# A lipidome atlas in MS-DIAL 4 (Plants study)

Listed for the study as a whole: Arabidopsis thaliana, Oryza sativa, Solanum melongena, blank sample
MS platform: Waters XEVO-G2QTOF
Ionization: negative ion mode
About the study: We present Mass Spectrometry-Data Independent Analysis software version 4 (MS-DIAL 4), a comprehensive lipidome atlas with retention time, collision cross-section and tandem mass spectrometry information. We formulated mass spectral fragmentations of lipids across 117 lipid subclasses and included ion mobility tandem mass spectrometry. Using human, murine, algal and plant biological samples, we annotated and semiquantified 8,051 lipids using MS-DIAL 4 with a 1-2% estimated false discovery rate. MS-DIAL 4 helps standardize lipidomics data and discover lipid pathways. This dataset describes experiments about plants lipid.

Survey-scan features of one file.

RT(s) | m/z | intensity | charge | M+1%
531 | 219.8442 | 3.1e2 | - | -
531 | 130.0392 | 3.0e2 | - | -
531 | 142.8833 | 6.2e2 | - | -
532 | 669.4515 | 6.3e2 | - | -
532 | 130.0433 | 3.2e2 | - | -
533 | 127.0508 | 3.7e2 | - | -
533 | 485.2857 | 2.8e2 | - | -
533 | 219.8486 | 2.6e2 | - | -
533 | 195.8115 | 2.6e2 | - | -
533 | 299.8684 | 3.7e2 | - | -
533 | 102.9328 | 2.4e2 | - | -
534 | 142.8816 | 3.7e2 | - | -
534 | 144.9233 | 4.9e2 | - | -
534 | 146.9651 | 3.4e2 | - | -
534 | 162.8912 | 3.3e2 | - | -
534 | 245.9473 | 2.8e2 | - | -
534 | 257.8194 | 2.9e2 | - | -
534 | 187.9411 | 2.4e2 | - | -
534 | 243.9531 | 4.2e2 | - | -
534 | 697.4798 | 4.0e2 | - | -
535 | 937.5340 | 4.5e2 | - | -
535 | 808.7776 | 3.1e2 | - | -
535 | 322.7168 | 2.6e2 | - | -
535 | 197.8104 | 2.5e2 | - | -
535 | 124.0501 | 3.9e2 | - | -
535 | 137.0077 | 3.1e2 | - | -
535 | 693.4541 | 6.3e2 | - | -
536 | 110.0343 | 3.1e2 | - | -
536 | 159.9770 | 5.3e2 | - | -
536 | 669.4464 | 4.5e2 | 1 | 63
536 | 150.0670 | 3.7e2 | - | -
536 | 134.0363 | 3.5e2 | - | -
536 | 672.4743 | 2.9e2 | - | -
537 | 255.8202 | 2.7e2 | - | -
537 | 146.9679 | 3.7e2 | - | -
537 | 245.9489 | 3.5e2 | - | -
538 | 124.0525 | 4.0e2 | - | -
538 | 219.8474 | 2.4e2 | - | -
538 | 137.0336 | 2.5e2 | - | -
538 | 187.9406 | 2.9e2 | - | -
538 | 221.8418 | 2.6e2 | - | -
539 | 123.0531 | 4.5e2 | - | -
540 | 693.4473 | 5.9e2 | - | -
540 | 697.4775 | 3.7e2 | - | -
540 | 669.4511 | 6.0e2 | - | -
540 | 106.0410 | 4.1e2 | - | -
540 | 197.8102 | 3.7e2 | - | -
540 | 257.8209 | 2.8e2 | - | -
540 | 127.0508 | 3.6e2 | - | -
540 | 110.0364 | 3.2e2 | - | -
540 | 188.8871 | 2.4e2 | - | -
540 | 485.2835 | 2.8e2 | - | -
541 | 255.8246 | 3.6e2 | - | -
541 | 199.8043 | 2.6e2 | - | -
541 | 672.4657 | 4.8e2 | - | -
541 | 136.0541 | 4.2e2 | - | -
541 | 123.0561 | 4.0e2 | - | -
541 | 102.9313 | 3.1e2 | - | -
541 | 159.8899 | 3.0e2 | - | -
542 | 195.8095 | 4.3e2 | - | -
542 | 112.9887 | 3.5e2 | - | -
542 | 257.8171 | 3.1e2 | - | -
542 | 937.5335 | 3.7e2 | - | -
542 | 146.9210 | 3.2e2 | - | -
542 | 123.0169 | 2.5e2 | - | -
543 | 322.7156 | 4.3e2 | - | -
543 | 134.0329 | 3.5e2 | - | -
544 | 120.0579 | 2.5e2 | - | -
544 | 101.9336 | 4.7e2 | - | -
544 | 245.9534 | 2.4e2 | - | -
544 | 249.9827 | 4.0e2 | - | -
544 | 187.9410 | 3.2e2 | - | -
544 | 377.2718 | 2.9e2 | - | -
544 | 197.8059 | 5.0e2 | - | -
544 | 157.9309 | 3.0e2 | - | -
544 | 146.9647 | 2.9e2 | - | -
545 | 144.8807 | 4.1e2 | - | -
545 | 669.4557 | 5.4e2 | - | -
545 | 142.8802 | 5.6e2 | - | -
545 | 231.9303 | 3.3e2 | - | -
546 | 137.0077 | 2.7e2 | - | -
546 | 160.8917 | 2.9e2 | - | -
546 | 162.8920 | 2.8e2 | - | -
546 | 222.7935 | 2.7e2 | - | -
547 | 110.0367 | 3.6e2 | - | -
547 | 693.4552 | 6.7e2 | - | -
547 | 159.9782 | 3.7e2 | - | -
547 | 123.0563 | 4.3e2 | - | -
547 | 255.8242 | 4.2e2 | - | -
547 | 819.5336 | 3.0e2 | - | -
547 | 116.9302 | 2.6e2 | - | -
547 | 672.4628 | 2.5e2 | - | -
547 | 256.8646 | 2.4e2 | - | -
547 | 136.0531 | 4.6e2 | - | -
547 | 130.0416 | 2.6e2 | - | -
548 | 144.8817 | 6.5e2 | - | -
548 | 130.9912 | 2.6e2 | - | -
548 | 124.0521 | 6.8e2 | - | -
548 | 144.9196 | 3.8e2 | - | -
548 | 485.2787 | 3.4e2 | - | -
548 | 219.8442 | 2.9e2 | - | -
548 | 142.8826 | 4.1e2 | - | -
548 | 187.9468 | 2.7e2 | - | -
548 | 694.4553 | 2.6e2 | - | -
549 | 693.4391 | 7.1e2 | - | -
549 | 106.0400 | 3.5e2 | - | -
549 | 107.0254 | 3.3e2 | - | -
549 | 160.8934 | 3.2e2 | - | -
549 | 112.9987 | 2.6e2 | - | -
549 | 144.8784 | 4.8e2 | - | -
549 | 937.5339 | 4.0e2 | 1 | 93
549 | 158.8902 | 3.1e2 | - | -
549 | 136.0493 | 2.8e2 | - | -
549 | 148.0496 | 2.6e2 | - | -
550 | 150.0657 | 2.8e2 | - | -
550 | 697.4806 | 4.0e2 | - | -
551 | 672.4697 | 2.5e2 | 1 | 65
551 | 939.5350 | 2.6e2 | - | -
551 | 231.9311 | 4.5e2 | - | -
551 | 197.8077 | 4.2e2 | - | -
551 | 195.8104 | 3.4e2 | - | -
551 | 144.9235 | 3.0e2 | - | -
552 | 159.9763 | 6.1e2 | - | -
552 | 320.7086 | 4.2e2 | - | -
552 | 134.0356 | 4.0e2 | - | -
552 | 137.0327 | 3.5e2 | - | -
552 | 756.4498 | 4.8e2 | - | -
552 | 201.9557 | 2.6e2 | - | -
552 | 110.0362 | 3.0e2 | - | -
553 | 142.8801 | 2.8e2 | - | -
553 | 694.4550 | 2.4e2 | - | -
553 | 120.0562 | 2.4e2 | - | -
553 | 106.0387 | 3.3e2 | - | -
553 | 938.5404 | 3.0e2 | - | -
554 | 127.0512 | 2.7e2 | - | -
554 | 245.9479 | 5.2e2 | - | -
554 | 255.8221 | 3.2e2 | - | -
555 | 136.0540 | 3.5e2 | - | -
555 | 106.0426 | 4.3e2 | - | -
555 | 134.0354 | 3.2e2 | - | -
556 | 693.4530 | 4.6e2 | - | -
556 | 297.8727 | 2.6e2 | - | -
557 | 257.8203 | 2.8e2 | - | -
557 | 669.4495 | 5.8e2 | 1 | 23
557 | 101.9370 | 5.2e2 | - | -
557 | 123.0557 | 4.9e2 | - | -
557 | 377.2678 | 2.7e2 | - | -
557 | 693.4464 | 4.2e2 | - | -
557 | 696.4608 | 2.6e2 | - | -
558 | 197.8066 | 5.2e2 | - | -
558 | 697.4831 | 3.3e2 | - | -
558 | 144.9224 | 3.0e2 | - | -
558 | 148.0549 | 2.9e2 | - | -
558 | 162.8945 | 2.9e2 | - | -
558 | 322.7197 | 3.1e2 | - | -
558 | 159.9783 | 6.1e2 | - | -
558 | 106.0386 | 4.1e2 | - | -
558 | 102.9325 | 3.4e2 | - | -
558 | 150.0681 | 2.8e2 | - | -
559 | 672.4659 | 5.4e2 | - | -
559 | 142.8839 | 3.6e2 | - | -
559 | 127.0518 | 3.6e2 | - | -
559 | 201.9581 | 3.3e2 | - | -
559 | 696.4705 | 3.4e2 | - | -
559 | 204.9392 | 2.8e2 | - | -
560 | 231.9296 | 3.8e2 | - | -
560 | 120.0572 | 2.5e2 | - | -
560 | 315.8332 | 2.4e2 | - | -
560 | 693.4543 | 4.9e2 | - | -
560 | 195.8122 | 4.0e2 | - | -
560 | 377.2783 | 3.6e2 | - | -
560 | 299.8667 | 3.5e2 | - | -
561 | 322.7094 | 2.4e2 | - | -
561 | 150.0640 | 5.1e2 | - | -
561 | 142.8807 | 4.1e2 | - | -
561 | 937.5413 | 3.2e2 | 1 | 86
562 | 125.0353 | 3.3e2 | - | -
562 | 485.2823 | 2.8e2 | - | -
562 | 697.4831 | 2.8e2 | - | -
562 | 148.0530 | 3.1e2 | - | -
562 | 320.7222 | 2.6e2 | - | -
562 | 127.0492 | 3.4e2 | - | -
563 | 937.5247 | 3.5e2 | - | -
563 | 110.0386 | 2.9e2 | - | -
563 | 197.8098 | 3.0e2 | - | -
563 | 317.8329 | 2.5e2 | - | -
563 | 162.8893 | 2.4e2 | - | -
564 | 144.9226 | 2.8e2 | - | -
564 | 136.0522 | 3.7e2 | - | -
564 | 219.8494 | 4.2e2 | - | -
564 | 320.7121 | 2.9e2 | - | -
564 | 245.9464 | 3.0e2 | - | -
564 | 150.0654 | 2.7e2 | - | -
565 | 669.4427 | 4.3e2 | - | -
565 | 101.9339 | 4.3e2 | - | -
565 | 255.8277 | 2.8e2 | - | -
565 | 937.5389 | 2.8e2 | - | -
565 | 138.0206 | 2.5e2 | - | -
565 | 322.7156 | 2.9e2 | - | -
565 | 693.4492 | 5.6e2 | - | -
565 | 110.0344 | 3.3e2 | - | -
566 | 152.0423 | 2.6e2 | - | -
566 | 672.4746 | 6.5e2 | - | -
566 | 142.8819 | 4.6e2 | - | -
566 | 697.4808 | 2.9e2 | - | -
566 | 197.8108 | 2.6e2 | - | -
567 | 696.4670 | 3.5e2 | - | -
567 | 107.0252 | 2.9e2 | - | -
567 | 187.9426 | 3.7e2 | - | -
567 | 255.8236 | 3.4e2 | - | -
567 | 106.0400 | 4.7e2 | - | -
567 | 137.0088 | 4.0e2 | - | -
567 | 320.7182 | 2.6e2 | - | -
567 | 121.0372 | 2.5e2 | - | -
567 | 159.9757 | 6.4e2 | - | -
567 | 195.8094 | 3.2e2 | - | -
568 | 697.4940 | 6.0e2 | - | -
568 | 137.0368 | 2.9e2 | - | -
568 | 123.0542 | 2.8e2 | - | -
568 | 189.8609 | 2.4e2 | - | -
569 | 144.8819 | 5.3e2 | - | -
569 | 102.9320 | 3.2e2 | - | -
569 | 694.4526 | 4.9e2 | - | -
569 | 182.8390 | 2.7e2 | - | -
570 | 146.9616 | 3.0e2 | - | -
570 | 136.0549 | 2.4e2 | - | -
570 | 123.0569 | 5.5e2 | - | -
570 | 130.0406 | 3.8e2 | - | -
571 | 137.0320 | 3.0e2 | - | -
571 | 125.0360 | 2.9e2 | - | -
571 | 127.0501 | 4.1e2 | - | -
571 | 937.5201 | 2.6e2 | - | -
572 | 938.5384 | 2.5e2 | - | -
572 | 219.8456 | 3.7e2 | - | -
572 | 142.8821 | 4.0e2 | - | -
572 | 255.8256 | 3.7e2 | - | -
572 | 136.0494 | 3.6e2 | - | -
572 | 671.4674 | 6.6e2 | - | -
573 | 197.8091 | 4.1e2 | - | -
573 | 159.9769 | 5.1e2 | - | -
573 | 231.9286 | 5.0e2 | - | -
573 | 221.8404 | 3.1e2 | - | -
573 | 697.4790 | 3.4e2 | - | -
573 | 188.8894 | 2.6e2 | - | -
574 | 125.0346 | 3.3e2 | - | -
574 | 144.8791 | 4.9e2 | - | -
574 | 219.8434 | 2.6e2 | - | -
575 | 669.4473 | 7.0e2 | - | -
575 | 694.4580 | 2.4e2 | - | -
575 | 322.7177 | 3.1e2 | - | -
575 | 144.9234 | 3.2e2 | - | -
576 | 187.9418 | 3.7e2 | - | -
576 | 696.4781 | 3.8e2 | - | -
576 | 144.8833 | 3.6e2 | - | -
576 | 226.9021 | 2.5e2 | - | -
576 | 136.0518 | 4.8e2 | - | -
577 | 257.8180 | 2.8e2 | - | -
577 | 245.9476 | 4.2e2 | - | -
577 | 320.7184 | 2.5e2 | - | -
577 | 694.4522 | 2.5e2 | - | -
577 | 156.9805 | 2.4e2 | - | -
578 | 106.0411 | 5.1e2 | - | -
578 | 693.4443 | 4.6e2 | - | -
578 | 201.9550 | 3.0e2 | - | -
578 | 696.4696 | 4.4e2 | - | -
578 | 102.9305 | 3.0e2 | - | -
578 | 127.0501 | 2.6e2 | - | -
578 | 697.4883 | 4.2e2 | - | -
579 | 123.0558 | 5.2e2 | - | -
579 | 937.5348 | 3.1e2 | - | -
579 | 130.9936 | 2.6e2 | - | -
579 | 249.9781 | 2.5e2 | - | -
579 | 122.0365 | 4.1e2 | - | -
579 | 697.4750 | 3.4e2 | - | -
579 | 243.9548 | 2.9e2 | - | -
579 | 938.5495 | 2.8e2 | - | -
579 | 101.9329 | 3.9e2 | - | -
579 | 257.8225 | 3.3e2 | - | -
579 | 146.9665 | 2.9e2 | - | -
579 | 112.9845 | 2.6e2 | - | -
580 | 255.8252 | 5.8e2 | - | -
580 | 187.9415 | 3.1e2 | - | -
580 | 158.8904 | 3.0e2 | - | -
580 | 669.4467 | 5.8e2 | - | -
580 | 231.9334 | 4.8e2 | - | -
580 | 201.9573 | 2.7e2 | - | -
580 | 150.0686 | 3.0e2 | - | -
580 | 137.0381 | 3.0e2 | - | -
581 | 231.9298 | 4.0e2 | - | -
581 | 162.8936 | 3.6e2 | - | -
581 | 200.8570 | 2.4e2 | - | -
581 | 142.8811 | 4.5e2 | - | -
581 | 672.4658 | 3.6e2 | - | -
582 | 693.4520 | 4.7e2 | - | -
582 | 134.0339 | 4.4e2 | - | -
583 | 197.8079 | 4.2e2 | - | -
583 | 320.7180 | 2.5e2 | - | -
583 | 125.0344 | 2.6e2 | - | -
584 | 120.0549 | 2.6e2 | - | -
584 | 938.5397 | 2.7e2 | - | -
584 | 112.9998 | 3.8e2 | - | -
585 | 669.4495 | 5.4e2 | - | -
585 | 322.7075 | 3.1e2 | - | -
585 | 226.9006 | 2.8e2 | - | -
585 | 159.9763 | 5.2e2 | - | -
585 | 148.0511 | 4.3e2 | - | -
585 | 238.8682 | 2.9e2 | - | -
585 | 159.8949 | 2.8e2 | - | -
585 | 257.8179 | 3.7e2 | - | -
585 | 107.0254 | 2.9e2 | - | -
586 | 144.8800 | 5.8e2 | - | -
586 | 197.8062 | 3.1e2 | - | -
586 | 485.2826 | 2.8e2 | - | -
587 | 120.0560 | 2.7e2 | - | -
587 | 160.9745 | 3.3e2 | - | -
588 | 121.0380 | 2.9e2 | - | -
588 | 320.7213 | 2.6e2 | - | -
588 | 671.4581 | 5.8e2 | - | -
588 | 144.9240 | 2.6e2 | - | -
588 | 146.9627 | 3.0e2 | - | -
589 | 146.9662 | 3.3e2 | - | -
589 | 110.0348 | 3.3e2 | - | -
589 | 697.4786 | 3.9e2 | - | -
589 | 125.0351 | 2.4e2 | - | -
590 | 162.8914 | 2.8e2 | - | -
590 | 245.9482 | 2.7e2 | - | -
590 | 691.4473 | 3.4e2 | - | -
590 | 197.8094 | 2.5e2 | - | -
590 | 221.8407 | 3.7e2 | - | -
590 | 255.8263 | 3.8e2 | - | -
590 | 136.0482 | 3.4e2 | - | -
590 | 299.8619 | 3.3e2 | - | -
591 | 159.9747 | 4.0e2 | - | -
591 | 150.0674 | 3.8e2 | - | -
591 | 102.9326 | 2.4e2 | - | -
591 | 195.8140 | 2.9e2 | - | -
591 | 243.9017 | 2.7e2 | - | -
591 | 139.0073 | 2.8e2 | - | -
592 | 231.9334 | 5.2e2 | - | -
592 | 106.0409 | 5.4e2 | - | -
592 | 672.4771 | 4.7e2 | - | -
592 | 696.4681 | 3.5e2 | - | -
592 | 134.0342 | 2.5e2 | - | -
592 | 130.9955 | 3.5e2 | - | -
593 | 204.9379 | 3.0e2 | - | -
593 | 160.9777 | 2.9e2 | - | -
593 | 134.8984 | 2.8e2 | - | -
593 | 693.4536 | 5.9e2 | 1 | 39
593 | 144.9247 | 3.4e2 | - | -
594 | 669.4524 | 3.5e2 | - | -
595 | 125.0358 | 2.5e2 | - | -
595 | 134.8971 | 3.2e2 | - | -
595 | 110.0404 | 2.5e2 | - | -
595 | 158.8900 | 2.7e2 | - | -
596 | 695.4712 | 6.0e2 | - | -
596 | 127.0521 | 3.5e2 | - | -
596 | 150.0662 | 2.7e2 | - | -
596 | 669.4561 | 4.2e2 | - | -
596 | 112.9962 | 3.3e2 | - | -
596 | 156.9789 | 3.0e2 | - | -
597 | 670.4527 | 3.3e2 | - | -
597 | 243.8985 | 2.4e2 | - | -
597 | 952.5253 | 3.6e2 | - | -
597 | 219.8482 | 4.0e2 | - | -
598 | 243.9531 | 4.0e2 | - | -
598 | 672.4749 | 3.7e2 | - | -
598 | 221.8418 | 3.5e2 | - | -
598 | 197.8075 | 3.5e2 | - | -
598 | 245.9460 | 3.0e2 | - | -
598 | 200.8574 | 3.8e2 | - | -
598 | 938.5514 | 3.6e2 | 1 | 85
599 | 377.2781 | 3.8e2 | - | -
599 | 160.8920 | 2.8e2 | - | -
599 | 136.0507 | 4.5e2 | - | -
599 | 377.2720 | 3.3e2 | - | -
599 | 102.9342 | 2.6e2 | - | -
600 | 116.9282 | 2.4e2 | - | -
600 | 322.7154 | 4.5e2 | - | -
600 | 694.4556 | 2.4e2 | - | -
601 | 187.9445 | 3.5e2 | - | -
601 | 142.8831 | 3.4e2 | - | -
601 | 693.4534 | 4.0e2 | - | -
601 | 125.0335 | 3.7e2 | - | -
601 | 243.8991 | 2.9e2 | - | -
601 | 123.0555 | 7.1e2 | - | -
601 | 124.0523 | 5.5e2 | - | -
602 | 697.4809 | 4.3e2 | 1 | 28
602 | 148.0524 | 6.1e2 | - | -
602 | 187.9389 | 3.5e2 | - | -
602 | 696.4651 | 3.3e2 | - | -
602 | 127.0518 | 3.2e2 | - | -
602 | 430.6266 | 2.7e2 | - | -
603 | 694.4466 | 2.4e2 | - | -
603 | 106.0397 | 3.6e2 | - | -
603 | 937.5361 | 2.8e2 | - | -
603 | 112.9839 | 2.4e2 | - | -
603 | 672.4600 | 4.2e2 | - | -
603 | 142.8791 | 3.1e2 | - | -
604 | 112.9974 | 2.8e2 | - | -
604 | 123.0564 | 5.1e2 | - | -
